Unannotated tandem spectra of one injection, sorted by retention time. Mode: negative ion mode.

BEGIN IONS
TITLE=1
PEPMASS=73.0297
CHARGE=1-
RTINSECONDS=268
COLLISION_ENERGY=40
57.422 2
73.030 100
END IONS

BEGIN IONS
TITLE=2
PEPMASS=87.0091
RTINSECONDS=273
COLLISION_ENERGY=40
57.001 18
87.009 100
END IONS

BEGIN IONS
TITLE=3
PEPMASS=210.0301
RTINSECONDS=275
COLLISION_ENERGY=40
61.988 100
END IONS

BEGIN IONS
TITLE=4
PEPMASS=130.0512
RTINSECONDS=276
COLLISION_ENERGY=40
88.041 100
END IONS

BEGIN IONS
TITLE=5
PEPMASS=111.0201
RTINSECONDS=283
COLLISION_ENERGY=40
62.915 8
63.048 9
111.020 100
END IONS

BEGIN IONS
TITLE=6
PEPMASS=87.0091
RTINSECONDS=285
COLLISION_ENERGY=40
50.868 17
52.102 18
74.257 19
80.821 24
81.747 23
87.009 100
END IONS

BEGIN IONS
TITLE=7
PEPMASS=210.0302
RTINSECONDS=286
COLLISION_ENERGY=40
61.988 100
END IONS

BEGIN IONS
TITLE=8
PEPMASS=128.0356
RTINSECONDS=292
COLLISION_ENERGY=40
82.030 2
128.036 100
END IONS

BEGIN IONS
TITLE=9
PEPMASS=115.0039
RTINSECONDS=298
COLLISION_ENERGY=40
71.014 100
115.004 11
END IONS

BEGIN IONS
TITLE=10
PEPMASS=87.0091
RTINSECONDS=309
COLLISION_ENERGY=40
53.491 21
60.047 26
80.444 31
80.863 27
83.574 26
83.701 29
87.009 100
END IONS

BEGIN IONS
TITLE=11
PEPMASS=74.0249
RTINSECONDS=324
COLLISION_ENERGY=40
51.606 3
63.037 4
74.025 100
END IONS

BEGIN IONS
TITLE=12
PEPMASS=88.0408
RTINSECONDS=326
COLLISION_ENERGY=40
86.840 1
88.041 100
END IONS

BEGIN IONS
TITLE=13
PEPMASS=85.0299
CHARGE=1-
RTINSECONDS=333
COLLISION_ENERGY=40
67.168 100
END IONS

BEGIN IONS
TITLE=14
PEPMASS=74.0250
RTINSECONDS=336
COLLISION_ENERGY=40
55.489 4
59.090 4
68.104 4
68.522 4
74.025 100
END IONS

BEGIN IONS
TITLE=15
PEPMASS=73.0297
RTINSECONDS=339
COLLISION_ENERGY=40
72.993 84
73.030 100
END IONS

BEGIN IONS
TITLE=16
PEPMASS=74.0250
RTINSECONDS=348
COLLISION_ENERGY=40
53.445 3
74.025 100
END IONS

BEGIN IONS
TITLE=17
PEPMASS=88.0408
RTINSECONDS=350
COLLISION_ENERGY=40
88.041 100
END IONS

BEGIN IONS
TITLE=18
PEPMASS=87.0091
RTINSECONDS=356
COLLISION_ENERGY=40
71.574 5
87.009 100
END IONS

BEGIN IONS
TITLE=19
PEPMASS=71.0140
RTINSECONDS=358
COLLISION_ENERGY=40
71.014 100
END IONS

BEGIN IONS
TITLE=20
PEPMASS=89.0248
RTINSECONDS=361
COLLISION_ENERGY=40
69.003 2
89.025 100
END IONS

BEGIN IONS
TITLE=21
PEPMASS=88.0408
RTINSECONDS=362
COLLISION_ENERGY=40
58.099 2
88.041 100
END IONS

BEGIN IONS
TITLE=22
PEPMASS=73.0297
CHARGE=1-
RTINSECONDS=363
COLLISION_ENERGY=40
54.290 3
73.030 100
END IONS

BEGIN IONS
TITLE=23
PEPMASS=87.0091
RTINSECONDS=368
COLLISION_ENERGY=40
57.045 7
64.004 7
87.009 100
END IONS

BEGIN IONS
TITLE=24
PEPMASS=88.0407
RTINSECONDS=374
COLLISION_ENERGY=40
71.014 2
88.041 100
END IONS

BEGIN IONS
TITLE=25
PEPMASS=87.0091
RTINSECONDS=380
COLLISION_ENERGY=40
56.540 7
59.014 12
60.184 7
87.009 100
END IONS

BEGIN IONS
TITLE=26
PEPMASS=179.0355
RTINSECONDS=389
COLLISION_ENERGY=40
59.014 100
91.056 12
135.046 23
END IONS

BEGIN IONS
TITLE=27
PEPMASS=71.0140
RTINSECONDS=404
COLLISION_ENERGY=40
53.003 5
71.014 100
END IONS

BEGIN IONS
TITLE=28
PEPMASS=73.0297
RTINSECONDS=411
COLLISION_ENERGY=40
51.923 5
73.030 100
END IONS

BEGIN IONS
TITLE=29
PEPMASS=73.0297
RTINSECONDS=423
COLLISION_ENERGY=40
50.238 15
73.030 100
END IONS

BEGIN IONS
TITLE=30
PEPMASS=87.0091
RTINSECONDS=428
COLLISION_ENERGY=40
63.161 15
83.720 16
87.009 100
END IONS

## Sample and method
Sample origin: Mus musculus
Instrument: Thermo Q Exactive Plus Orbitrap
Treatment: IL-4
Time: 16 hours
Genotype: wild type
Material: bone marrow-derived macrophages
Dose: 20 ng/mL
Run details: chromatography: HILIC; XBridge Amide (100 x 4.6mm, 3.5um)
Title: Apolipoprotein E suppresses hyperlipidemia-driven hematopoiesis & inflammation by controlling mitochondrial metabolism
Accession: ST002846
